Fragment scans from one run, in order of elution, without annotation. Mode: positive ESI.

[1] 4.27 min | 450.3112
major [>20%] | 165.9449 232.1771 328.1407 329.9243 353.9515 357.9246 413.3301 432.1089 448.2927 450.3101

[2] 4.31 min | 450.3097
major [>20%] | 133.1027 134.1081 146.1118 181.1016 258.0071 355.3835 368.9140 371.9050 374.1540 413.1966

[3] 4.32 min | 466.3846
major [>20%] | 158.1075 204.1331 209.1649 227.1801 239.2145 255.2108 319.2831 337.3013 412.3425 413.3464

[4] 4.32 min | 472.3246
major [>20%] | 164.9439 197.1553 256.1720 331.9556 334.8960 398.4294 399.4352 430.9264 469.8216 472.3260

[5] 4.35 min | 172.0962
minor [<20%] | 134.9901 146.8562
major [>20%] | 115.9842 116.9453 117.9483 134.9597 138.9701 155.0066 156.9821 162.0020

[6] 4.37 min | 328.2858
major [>20%] | 132.1217 136.0932 150.1062 159.0464 209.9297 214.0740 234.2201 243.9292 282.9514 328.2883

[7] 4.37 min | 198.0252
major [>20%] | 107.0095 116.9918 120.9716 122.9641 131.9890 138.9698 140.9776 174.9996 177.0065 196.1365

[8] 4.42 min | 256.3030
major [>20%] | 132.1011 134.9947 172.9611 173.8234 198.9649 200.9492 228.1789 234.9840 236.9663 236.9877

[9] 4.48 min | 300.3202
minor [<20%] | 171.1551 199.1277 209.1873 214.1322 234.9758 235.2007 257.1701 263.7712
major [>20%] | 140.1628 264.2697

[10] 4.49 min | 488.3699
major [>20%] | 116.0914 137.1004 198.9396 346.9242 392.8888 394.8814 410.9060 414.8287 428.9300 488.3724

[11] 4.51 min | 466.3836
major [>20%] | 121.1159 159.1405 183.1417 209.1612 227.1760 319.2902 337.3019 338.3077 412.3430 413.3557

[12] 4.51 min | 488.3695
minor [<20%] | 189.1555 270.9019 284.9773 319.7186 337.2349 343.2377 388.8882 412.3554 413.3318
major [>20%] | 488.3680

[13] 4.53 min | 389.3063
minor [<20%] | 149.0445 267.1345 296.9517 328.9272 330.9881 338.9661 344.2267 345.2948 363.2843
major [>20%] | 389.3065

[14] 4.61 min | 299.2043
major [>20%] | 123.0998 140.1621 180.0184 186.1534 200.9492 212.9359 213.9226 272.9566 274.9597 297.2056

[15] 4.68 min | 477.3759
major [>20%] | 140.1611 160.0722 211.1543 226.0761 251.1664 329.6532 347.9630 349.2005 352.9374 443.8264

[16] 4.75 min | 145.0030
major [>20%] | 103.9047 104.0224 121.9827 122.0355 125.9897 126.9837 128.0806 129.0895 131.9812 138.9525

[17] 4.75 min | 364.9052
major [>20%] | 115.0515 140.1640 288.9223 293.0408 302.9291 308.8402 317.2321 328.9308 338.8965 363.2957

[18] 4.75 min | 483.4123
major [>20%] | 112.0882 253.9944 333.8842 337.2940 374.8589 413.3503 421.3283 462.3104 480.3597 481.3374

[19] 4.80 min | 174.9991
major [>20%] | 115.0238 126.9792 134.9568 136.0953 138.9689 138.9844 156.9772 156.9972 163.0551 169.0568

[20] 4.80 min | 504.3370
major [>20%] | 311.2445 327.0923 342.3680 371.2911 417.4111 417.8423 428.3314 439.3509 502.2949 504.3375

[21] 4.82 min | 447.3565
minor [<20%] | 187.1732 227.0828 229.1873 299.9434 337.3133 359.2174 371.2336 372.1968 411.8140
major [>20%] | 447.3555

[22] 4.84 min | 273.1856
major [>20%] | 123.0204 124.0247 203.0965 210.9577 215.1734 215.2113 216.9804 234.9809 253.1703 255.2267

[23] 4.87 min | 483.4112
major [>20%] | 169.0413 171.0320 319.2876 330.3909 332.8521 337.2988 346.6536 370.0036 407.7927 412.3525

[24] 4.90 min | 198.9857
minor [<20%] | 114.9512 115.0729
major [>20%] | 120.9698 131.9982 138.9697 145.9820 149.9380 156.9893 158.9938 184.9875

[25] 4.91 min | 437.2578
minor [<20%] | 251.1821 264.8945 300.9750 349.7401 357.1154 395.2613 422.2849
major [>20%] | 304.9071 351.2307 437.2556

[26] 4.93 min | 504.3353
major [>20%] | 277.2153 284.9337 298.0710 382.2869 391.3153 419.3206 431.4059 438.9255 465.9210 504.3348

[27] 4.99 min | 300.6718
major [>20%] | 105.0889 133.0844 182.1425 184.1427 184.8982 202.1445 211.1427 224.9283 231.9528 244.1649

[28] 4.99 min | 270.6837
major [>20%] | 145.9940 158.0189 159.0088 170.9279 173.9389 184.0223 205.1269 210.9594 242.1512 244.1644

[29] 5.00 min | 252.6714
major [>20%] | 119.0981 125.0442 140.0909 157.0745 184.1196 194.9480 195.0675 201.1831 234.9770 244.1780

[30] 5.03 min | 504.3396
major [>20%] | 260.2372 266.2114 302.9604 344.8475 406.7283 442.1005 452.8074 488.8163 501.3496 504.3370

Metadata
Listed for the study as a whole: Acropora, Porites
Mass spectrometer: maXis
Sample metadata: setting: Vostok island; transect sample: C; method: maXis qTOF positive mode; material: coral or algae tissue disc; extract: 70% methanol
Data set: Southern Line Islands Coral Interactions metabolome
